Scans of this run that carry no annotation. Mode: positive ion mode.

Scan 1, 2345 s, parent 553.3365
peak_mz = np.array([553.3314, 551.6322, 551.3495, 550.6262, 409.2827, 408.2778, 407.2767, 358.1902, 357.1878, 212.1332, 211.1307, 188.0620, 187.0560, 169.0456])
h = np.array([100, 62, 4, 89, 4, 13, 56, 13, 61, 8, 52, 4, 12, 6])

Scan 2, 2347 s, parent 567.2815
peak_mz = np.array([567.2816, 565.3760, 564.3983, 313.3307, 294.9310, 293.1447, 226.9521, 158.9644, 118.0796])
h = np.array([100, 3, 3, 3, 5, 3, 70, 49, 3])

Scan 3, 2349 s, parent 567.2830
peak_mz = np.array([567.2819, 565.3715, 565.2938, 294.9382, 226.9517, 158.9643, 90.9774])
h = np.array([100, 5, 3, 5, 60, 29, 3])

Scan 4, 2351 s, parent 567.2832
peak_mz = np.array([567.2818, 565.2798, 294.9312, 282.2849, 227.9526, 226.9518, 159.9637, 158.9643])
h = np.array([100, 4, 5, 5, 5, 75, 4, 50])

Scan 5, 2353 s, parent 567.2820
peak_mz = np.array([567.2818, 362.9261, 294.9341, 227.9589, 226.9519, 160.9726, 158.9650])
h = np.array([81, 5, 9, 6, 100, 6, 53])

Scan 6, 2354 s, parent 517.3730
peak_mz = np.array([517.3721, 515.3370, 421.2545, 379.2144, 345.1334, 313.1808, 310.9784, 266.0234, 245.1617, 242.9221, 239.1467, 226.9499, 221.1212, 189.0869, 177.0893, 176.9391, 174.9375, 158.9653, 147.0525, 145.0676, 135.0093, 128.9517])
h = np.array([100, 4, 4, 4, 3, 4, 4, 5, 4, 4, 3, 5, 4, 3, 4, 6, 3, 3, 6, 3, 4, 4])

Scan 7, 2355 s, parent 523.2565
peak_mz = np.array([523.2553, 521.3537, 521.2193, 520.5778, 520.3782, 520.0109, 493.7222, 487.2840, 260.1727, 232.0568, 227.1968, 177.0906])
h = np.array([100, 6, 7, 2, 2, 2, 3, 2, 3, 2, 2, 4])

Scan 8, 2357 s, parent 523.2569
peak_mz = np.array([523.2563, 521.3525, 521.2680, 521.2086, 520.3991, 422.2208, 366.2500, 312.2866, 305.0624, 302.2489, 298.9360, 298.3519, 177.0901])
h = np.array([100, 3, 4, 5, 1, 2, 3, 2, 2, 2, 2, 2, 6])

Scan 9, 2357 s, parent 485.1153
peak_mz = np.array([485.1171, 483.2645, 482.2656, 441.2947, 415.3175, 415.2787, 301.1506, 299.0701, 271.1778, 259.1180, 225.0530, 224.1257, 223.0969, 223.0621, 209.0317, 207.0286, 158.9629, 129.9852])
h = np.array([100, 7, 13, 6, 6, 5, 7, 6, 7, 7, 5, 7, 8, 18, 7, 7, 9, 7])

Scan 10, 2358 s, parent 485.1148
peak_mz = np.array([485.1115, 483.2610, 483.2216, 482.4265, 482.2737, 481.0561, 441.2944, 357.0797, 355.0686, 347.2181, 333.1291, 321.1323, 301.0569, 300.0571, 299.0676, 295.1522, 287.1622, 267.0250, 226.0627, 223.0661, 215.0215, 167.0603, 158.9726, 153.0028])
h = np.array([100, 4, 5, 5, 3, 5, 4, 4, 5, 5, 6, 6, 8, 7, 4, 5, 6, 5, 8, 4, 4, 6, 6, 5])

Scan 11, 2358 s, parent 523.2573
peak_mz = np.array([523.2544, 521.2170, 425.2488, 399.1811, 353.2612, 320.8722, 260.1612, 252.8761, 226.9491, 177.1516, 177.0879, 134.0653, 125.0922, 105.0366])
h = np.array([100, 2, 2, 1, 1, 2, 2, 1, 2, 1, 3, 2, 2, 1])

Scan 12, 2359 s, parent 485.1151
peak_mz = np.array([485.1134, 483.3687, 483.2184, 482.2765, 482.2425, 453.3013, 442.3083, 427.1340, 415.2725, 358.0634, 357.0700, 348.2014, 315.1449, 303.0170, 301.0605, 300.8196, 300.0695, 299.0551, 287.0040, 282.0775, 281.0492, 227.0418, 226.9553, 226.0436, 225.0576, 224.0613, 223.0663, 208.0383, 207.0309, 158.9654, 129.9888, 123.0439])
h = np.array([100, 5, 3, 4, 3, 3, 5, 3, 2, 2, 3, 3, 3, 3, 5, 3, 4, 2, 2, 4, 2, 3, 2, 4, 11, 4, 4, 3, 2, 3, 3, 3])

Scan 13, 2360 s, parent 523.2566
peak_mz = np.array([523.2568, 521.3325, 521.2725, 521.2258, 520.2866, 389.2062, 260.1648, 177.0880, 171.1356, 158.9629, 101.0427])
h = np.array([100, 7, 5, 9, 3, 3, 5, 4, 3, 3, 4])

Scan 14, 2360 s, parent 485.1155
peak_mz = np.array([485.1116, 483.3935, 483.2685, 483.2232, 482.2639, 482.2287, 457.2252, 439.2173, 358.0578, 357.0739, 349.1814, 344.9917, 315.2274, 302.0514, 301.0621, 300.0631, 299.0624, 290.0068, 283.0465, 266.9975, 227.0376, 226.9595, 226.0447, 225.0556, 224.0668, 223.0639, 209.0414, 167.0601, 153.0399, 149.0433])
h = np.array([100, 2, 2, 1, 5, 1, 3, 3, 2, 3, 2, 2, 2, 1, 11, 3, 1, 2, 2, 2, 2, 2, 3, 1, 3, 3, 2, 1, 2, 2])

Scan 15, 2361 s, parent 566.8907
peak_mz = np.array([565.2634, 564.3214, 499.2145, 469.2678, 409.2717, 407.2268, 405.2710, 310.3394, 294.9404, 282.2910, 228.9572, 227.9532, 226.9525, 216.9212, 213.1889, 176.9719, 160.9696, 159.9668, 158.9954, 158.9653, 158.8876])
h = np.array([5, 5, 4, 5, 4, 4, 4, 5, 13, 6, 10, 6, 100, 5, 4, 4, 4, 5, 4, 61, 5])

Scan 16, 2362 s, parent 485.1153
peak_mz = np.array([485.1135, 483.3434, 483.2387, 482.2673, 472.2057, 452.7339, 441.2894, 412.0965, 411.3259, 359.0588, 357.0821, 345.3169, 314.2116, 302.0578, 301.0592, 300.0688, 299.0591, 287.0092, 286.0102, 285.0311, 284.0466, 283.0458, 282.0406, 273.2018, 260.1560, 228.0437, 227.0470, 226.0438, 225.0615, 224.0662, 223.0645, 209.0287, 207.0442, 158.9740, 150.0489, 149.0460])
h = np.array([100, 1, 1, 4, 1, 1, 2, 2, 1, 1, 2, 1, 2, 1, 4, 1, 3, 1, 1, 1, 1, 2, 2, 1, 1, 1, 3, 2, 3, 1, 3, 3, 2, 2, 2, 1])

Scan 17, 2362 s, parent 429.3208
peak_mz = np.array([429.3192, 427.3051, 400.0245, 344.9748, 311.2959, 309.2825, 273.0407, 226.9489, 205.1203, 158.9641, 91.9814, 90.9782])
h = np.array([100, 2, 1, 1, 1, 1, 1, 2, 1, 12, 1, 2])

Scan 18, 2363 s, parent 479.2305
peak_mz = np.array([479.2290, 477.3214, 477.2355, 442.3191, 433.2455, 360.0401, 359.0312, 355.0685, 344.2278, 301.0599, 300.0593, 299.0618, 298.0909, 297.0850, 285.0070, 283.0438, 282.0510, 281.0526, 268.9831, 267.0351, 227.0432, 227.0196, 226.0436, 225.0439, 224.0652, 223.0638, 207.0342, 169.0324, 167.0572, 159.9647, 151.0272, 149.0628, 149.0401, 147.0656, 147.0471, 138.0126])
h = np.array([100, 4, 3, 3, 3, 3, 2, 15, 3, 5, 17, 48, 3, 7, 9, 8, 9, 18, 2, 3, 5, 8, 8, 31, 14, 59, 9, 3, 9, 3, 3, 3, 4, 3, 3, 3])

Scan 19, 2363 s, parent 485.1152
peak_mz = np.array([485.1134, 483.3653, 482.7997, 482.2647, 482.2342, 421.2371, 416.2487, 355.0659, 349.1930, 340.0244, 302.0473, 301.0623, 300.0666, 299.0741, 287.0110, 284.0495, 283.0500, 282.0594, 281.0492, 245.1517, 239.1154, 228.0424, 227.0438, 226.9538, 226.0573, 225.0614, 224.0657, 223.0701, 211.0347, 209.0319, 207.0284, 175.0175, 150.0442, 147.0006, 135.0043, 116.0551])
h = np.array([100, 2, 2, 4, 3, 2, 2, 2, 2, 2, 2, 3, 3, 2, 2, 4, 2, 2, 3, 3, 2, 2, 4, 2, 3, 4, 5, 3, 2, 2, 3, 2, 2, 2, 3, 3])

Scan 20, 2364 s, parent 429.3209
peak_mz = np.array([429.3192, 427.3520, 319.1870, 313.3015, 275.0456, 226.9512, 208.1073, 158.9652, 143.0141, 121.0384])
h = np.array([100, 1, 1, 1, 1, 2, 1, 10, 1, 1])

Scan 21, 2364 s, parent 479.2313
peak_mz = np.array([479.2304, 477.3174, 477.2404, 440.3396, 413.2683, 374.0927, 359.0253, 355.0702, 343.2199, 303.0316, 301.0629, 300.0634, 299.2493, 299.0615, 298.0733, 297.0819, 286.0132, 285.0115, 283.0503, 282.0544, 281.0520, 267.0019, 265.0216, 227.0383, 226.0440, 225.0438, 224.0664, 223.0641, 207.0295, 167.0537, 155.0713, 149.0454, 139.0144, 134.0150])
h = np.array([100, 7, 3, 3, 3, 3, 3, 12, 2, 2, 3, 16, 3, 34, 4, 2, 3, 7, 2, 5, 16, 4, 3, 7, 4, 30, 5, 40, 11, 6, 2, 2, 2, 3])

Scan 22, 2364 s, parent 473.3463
peak_mz = np.array([473.3455, 471.3297, 471.2956, 315.1678, 200.9523, 189.0946, 172.0134, 135.0015, 133.9954, 130.9870, 117.0339])
h = np.array([100, 6, 4, 4, 4, 4, 4, 12, 4, 4, 4])

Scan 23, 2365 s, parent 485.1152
peak_mz = np.array([485.1130, 483.2877, 483.2517, 482.3771, 482.2650, 482.2274, 481.2406, 363.0420, 360.0250, 359.0660, 355.0696, 302.0633, 301.2096, 301.0608, 289.0125, 283.0517, 247.1514, 227.0406, 226.9509, 226.0485, 225.0608, 223.0601, 207.0301, 149.0181, 133.0867, 110.1056])
h = np.array([100, 4, 5, 4, 4, 6, 3, 3, 3, 3, 4, 3, 3, 3, 3, 3, 3, 3, 3, 4, 8, 4, 3, 3, 3, 4])

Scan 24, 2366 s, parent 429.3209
peak_mz = np.array([429.3209, 427.3448, 427.3060, 427.2485, 381.2771, 381.1723, 378.4056, 342.3317, 274.0381, 226.9521, 213.0097, 176.9765, 160.9677, 158.9646, 147.0468, 134.0476, 90.9758])
h = np.array([100, 1, 1, 1, 1, 1, 1, 1, 1, 2, 1, 1, 1, 11, 1, 1, 1])

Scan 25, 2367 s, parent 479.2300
peak_mz = np.array([479.2317, 477.3289, 477.2287, 476.2994, 441.2920, 439.2898, 428.2948, 301.0644, 300.0659, 299.0649, 298.0747, 294.1707, 285.0065, 283.0461, 282.0917, 282.0564, 281.0523, 269.0414, 266.9987, 254.0547, 227.0412, 226.9513, 226.0477, 225.0457, 224.0650, 223.0631, 207.0303, 149.0524])
h = np.array([100, 3, 6, 4, 6, 4, 4, 7, 10, 7, 4, 5, 4, 6, 4, 3, 10, 4, 4, 4, 5, 5, 4, 18, 11, 17, 4, 5])

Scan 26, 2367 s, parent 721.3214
peak_mz = np.array([721.3198, 719.4904, 718.5967, 599.2686, 577.5164, 511.3683, 474.9507, 430.9021, 412.3926, 406.9354, 402.9382, 355.2653, 345.1292, 329.2408, 294.9468, 265.9673, 260.1633, 243.9525, 242.9246, 228.9567, 227.9521, 226.9489, 189.1525, 184.0766, 177.0927, 158.9624, 135.0000])
h = np.array([100, 4, 3, 3, 7, 2, 4, 3, 3, 4, 3, 3, 3, 4, 3, 3, 4, 4, 7, 5, 2, 14, 2, 4, 6, 3, 4])

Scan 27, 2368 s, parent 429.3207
peak_mz = np.array([429.3195, 427.3047, 423.8654, 422.4911, 226.9534, 159.9660, 158.9650, 147.0489, 137.1383])
h = np.array([100, 1, 1, 1, 1, 1, 11, 1, 1])

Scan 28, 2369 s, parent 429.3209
peak_mz = np.array([429.3197, 427.2963, 334.2165, 312.2968, 311.2935, 226.9541, 158.9647, 90.9787])
h = np.array([100, 3, 1, 1, 1, 5, 14, 2])

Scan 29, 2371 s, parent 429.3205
peak_mz = np.array([429.3195, 427.2961, 427.2638, 311.2957, 309.2689, 295.0983, 233.1118, 226.9519, 191.0739, 159.9674, 158.9656, 155.0118, 135.1199, 135.0505, 107.0887, 104.9941, 102.0646, 90.9819])
h = np.array([100, 2, 2, 2, 2, 2, 2, 5, 2, 3, 10, 2, 2, 2, 2, 1, 1, 2])

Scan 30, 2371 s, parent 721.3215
peak_mz = np.array([721.3185, 717.4868, 717.3483, 685.4271, 600.2603, 599.2672, 578.5143, 577.5296, 474.9537, 451.1466, 430.9265, 401.2308, 400.1840, 399.1680, 362.9278, 345.1304, 309.9921, 270.9779, 263.9803, 242.9258, 226.9533, 184.0735, 177.0905, 174.9373, 158.9658, 105.0389, 95.0832])
h = np.array([100, 3, 3, 3, 3, 3, 3, 2, 3, 3, 2, 3, 3, 3, 4, 3, 2, 3, 3, 7, 6, 2, 5, 3, 2, 3, 3])

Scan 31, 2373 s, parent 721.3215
peak_mz = np.array([721.3216, 719.4885, 718.5946, 685.4379, 683.4767, 630.6385, 469.9242, 449.3935, 430.9043, 401.9277, 378.1883, 312.0477, 294.9435, 270.9832, 242.9254, 226.9502, 197.9788, 186.1250, 177.0952, 158.9570, 141.1014, 140.0665])
h = np.array([100, 6, 5, 5, 5, 6, 8, 5, 4, 6, 3, 5, 17, 4, 5, 21, 5, 9, 7, 5, 6, 5])

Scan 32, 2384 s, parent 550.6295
peak_mz = np.array([550.6301, 483.2568, 482.2664, 481.2547, 395.3070, 313.1946, 296.2578, 293.1384, 211.0667, 210.0471, 200.9447, 193.0472, 154.9774, 140.0715])
h = np.array([100, 3, 6, 6, 5, 3, 3, 3, 3, 4, 4, 5, 4, 5])

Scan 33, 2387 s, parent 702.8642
peak_mz = np.array([659.2721, 501.7596, 430.9124, 362.9262, 294.9381, 228.9614, 227.9529, 226.9521, 158.9644])
h = np.array([5, 4, 9, 27, 10, 10, 7, 100, 13])

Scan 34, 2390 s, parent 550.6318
peak_mz = np.array([550.6322, 548.3272, 481.2661, 461.3249, 326.2929, 311.2979, 288.1949, 270.2988, 253.1493, 164.9222, 111.0406])
h = np.array([100, 7, 18, 5, 6, 5, 5, 5, 6, 5, 5])

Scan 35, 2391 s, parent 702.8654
peak_mz = np.array([659.3121, 430.9138, 362.9317, 294.9410, 227.9598, 226.9523, 158.9651])
h = np.array([4, 6, 23, 17, 4, 100, 20])

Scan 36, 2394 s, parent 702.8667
peak_mz = np.array([563.5361, 553.2484, 551.3512, 431.9201, 430.9141, 362.9278, 359.0296, 353.1837, 299.0772, 294.9413, 249.1371, 227.9531, 226.9521, 174.9412, 158.9636, 128.9582])
h = np.array([5, 4, 5, 4, 6, 30, 6, 4, 4, 32, 5, 8, 100, 4, 35, 4])

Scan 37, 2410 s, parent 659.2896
peak_mz = np.array([659.2896, 644.6469, 643.5960, 607.3762, 599.3589, 598.4879, 551.3509, 525.2821, 489.4008, 430.9352, 391.1620, 359.0633, 227.2053, 226.9519, 224.0573, 168.0620, 158.9619, 144.0741, 134.9904])
h = np.array([100, 8, 6, 7, 8, 8, 11, 18, 8, 8, 10, 8, 8, 15, 9, 8, 7, 8, 9])

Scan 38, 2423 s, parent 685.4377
peak_mz = np.array([685.4346, 619.5332, 431.2610, 417.2709, 409.7624, 376.2064, 331.2485, 321.2422, 291.2167, 226.9493, 207.1413, 129.9899])
h = np.array([100, 6, 7, 7, 7, 8, 7, 6, 7, 14, 7, 5])

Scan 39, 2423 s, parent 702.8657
peak_mz = np.array([430.9146, 362.9267, 294.9379, 227.9532, 226.9515, 158.9636])
h = np.array([9, 25, 13, 6, 100, 26])

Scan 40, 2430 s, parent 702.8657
peak_mz = np.array([498.8872, 430.9058, 425.3286, 362.9279, 294.9417, 227.9626, 226.9530, 158.9641, 90.9775])
h = np.array([6, 13, 5, 22, 11, 9, 100, 19, 5])

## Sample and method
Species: Pseudomonas aeruginosa
Instrument: maXis
Preparation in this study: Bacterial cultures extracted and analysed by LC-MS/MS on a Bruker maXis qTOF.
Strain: PAO1 phzF2 transposon mutant
Genotype: phzF2 transposon insertion mutant
Title: Paeruginosa PAO1 - PhzF2 metabolomics
MassIVE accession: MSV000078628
